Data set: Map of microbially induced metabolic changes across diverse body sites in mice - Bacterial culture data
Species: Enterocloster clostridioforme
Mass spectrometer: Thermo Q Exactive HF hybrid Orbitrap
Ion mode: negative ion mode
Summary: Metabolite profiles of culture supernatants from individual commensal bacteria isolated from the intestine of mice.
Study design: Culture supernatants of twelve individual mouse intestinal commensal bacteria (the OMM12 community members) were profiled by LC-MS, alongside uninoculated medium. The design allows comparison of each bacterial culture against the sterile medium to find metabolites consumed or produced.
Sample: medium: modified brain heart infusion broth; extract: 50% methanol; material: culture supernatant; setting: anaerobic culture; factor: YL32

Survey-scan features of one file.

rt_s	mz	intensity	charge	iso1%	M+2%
112	116.995	2.3e4	-	-	-
112	237.914	9.8e3	-	-	-
113	257.027	5.8e4	-	-	-
113	235.917	3.2e4	-	-	-
113	185.006	3.2e4	-	-	-
113	119.023	2.8e4	-	-	-
113	284.931	2.6e4	1	13	-
113	281.123	2.6e4	1	14	-
113	382.149	2.3e4	-	-	-
113	217.944	1.4e4	-	-	-
113	273.000	1.0e4	-	-	-
114	226.071	8.7e4	1	10	-
114	117.043	1.9e4	-	-	-
114	224.017	1.3e4	-	-	-
115	139.001	4.0e4	-	-	-
116	133.050	4.0e4	1	7	-
117	83.025	5.2e4	-	-	-
120	144.066	8.3e4	1	6	-
120	527.249	2.5e4	-	-	-
120	253.793	1.7e4	-	-	-
120	100.926	1.4e4	-	-	-
121	75.008	3.6e4	-	-	-
121	177.040	1.2e4	-	-	-
123	297.732	1.2e4	-	-	-
124	83.025	5.4e4	1	3	5
124	202.907	2.5e4	-	-	-
124	295.735	9.9e3	-	-	-
124	204.904	9.1e3	-	-	-
124	212.936	1.7e4	-	-	-
124	146.927	1.6e4	-	-	-
124	100.926	1.5e4	-	-	-
124	246.846	1.1e4	-	-	-
125	117.928	2.0e4	-	-	-
125	244.849	1.1e4	-	-	-
125	251.921	1.1e4	-	-	-
127	230.102	2.1e4	-	-	-
127	100.926	1.7e4	-	-	-
127	251.947	1.5e4	-	-	-
127	211.071	1.4e4	-	-	-
127	187.072	1.2e4	-	-	-
